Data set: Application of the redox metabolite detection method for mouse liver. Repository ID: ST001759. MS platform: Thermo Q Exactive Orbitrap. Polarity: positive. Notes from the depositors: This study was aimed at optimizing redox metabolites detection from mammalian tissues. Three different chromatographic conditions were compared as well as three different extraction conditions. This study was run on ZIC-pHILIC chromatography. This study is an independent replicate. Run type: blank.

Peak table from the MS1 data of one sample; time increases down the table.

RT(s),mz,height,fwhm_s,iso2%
420,200.013,2.2e4,21,-
420,902.814,1.9e4,18,-
420,155.070,1.7e4,11,-
422,163.112,2.1e4,12,-
422,200.128,2.0e4,11,-
423,164.981,2.5e4,30,-
423,355.116,2.3e4,11,-
423,237.185,2.3e4,33,-
423,175.097,1.5e4,14,-
425,489.361,2.7e4,42,-
425,364.136,2.3e4,27,-
425,157.029,2.2e4,14,-
426,157.170,2.9e4,48,-
426,213.149,2.9e4,44,-
426,178.131,2.8e4,39,-
426,105.074,2.3e4,14,-
426,337.143,2.3e4,38,-
426,277.237,2.0e4,20,-
428,255.232,2.9e4,59,-
428,317.149,2.6e4,17,-
428,181.159,2.4e4,20,-
428,445.120,2.4e4,18,-
428,296.206,2.2e4,12,-
429,170.154,1.8e4,12,-
431,179.091,2.4e4,57,-
431,208.133,2.1e4,17,-
431,124.097,2.1e4,12,-
432,277.180,3.1e4,63,-
432,305.251,2.8e4,56,-
432,220.178,2.8e4,145,-
432,176.989,2.5e4,23,-
432,476.198,2.2e4,26,-
432,396.916,2.2e4,14,-
434,167.045,2.7e4,56,-
435,212.149,2.2e4,27,-
437,165.091,2.5e4,24,-
437,121.101,2.4e4,30,-
437,183.174,2.3e4,11,-
438,449.366,3.0e4,29,-
438,186.113,2.8e4,74,-
438,184.133,2.3e4,29,-
438,184.082,2.0e4,11,-
440,573.491,3.0e4,174,-
440,312.362,2.7e4,11,-
440,425.287,2.7e4,41,-
440,199.133,2.4e4,35,-
440,196.126,2.2e4,44,-
440,439.382,2.1e4,27,-
440,476.322,1.9e4,11,-
441,124.076,2.6e4,26,-
441,241.216,2.5e4,41,-
441,165.112,2.3e4,11,-
441,143.040,1.9e4,27,-
441,209.190,1.9e4,20,-
441,292.284,1.8e4,21,-
443,72.081,2.8e4,78,-
443,535.265,2.5e4,57,-
443,227.128,2.3e4,35,-
443,152.071,2.2e4,14,-
443,494.352,2.2e4,50,-
443,227.164,2.0e4,27,-
444,306.264,2.5e4,30,-
444,195.020,1.9e4,9,-
446,186.160,3.0e4,72,-
446,198.113,2.6e4,101,-
446,404.236,2.6e4,78,-
446,199.001,2.6e4,30,-
446,105.074,2.2e4,23,-
446,200.013,2.1e4,14,-
446,223.064,2.0e4,23,-
446,121.958,2.0e4,44,-
447,155.154,2.9e4,51,-
447,222.112,2.6e4,84,-
447,225.185,2.3e4,9,-
449,158.190,2.3e4,66,-
449,221.117,1.9e4,9,-
451,266.160,2.2e4,42,-
451,124.097,2.1e4,11,-
452,236.149,2.6e4,29,-
452,364.342,2.0e4,26,-
452,152.107,1.8e4,30,-
454,342.170,2.8e4,122,-
454,144.081,2.7e4,186,-
454,106.086,2.5e4,11,-
454,200.128,2.2e4,33,-
455,344.228,2.7e4,14,-
455,191.111,2.0e4,11,-
455,152.071,1.8e4,17,-
457,388.342,2.9e4,12,-
457,211.133,2.3e4,53,-
457,170.154,2.0e4,44,-
457,130.123,1.9e4,20,-
458,833.241,2.0e4,11,-
458,275.164,1.9e4,18,-
458,181.086,1.9e4,9,-
460,197.117,2.8e4,189,-
460,408.368,2.3e4,36,-
460,133.101,2.1e4,39,-
461,173.117,2.2e4,21,-
461,166.086,2.2e4,51,-
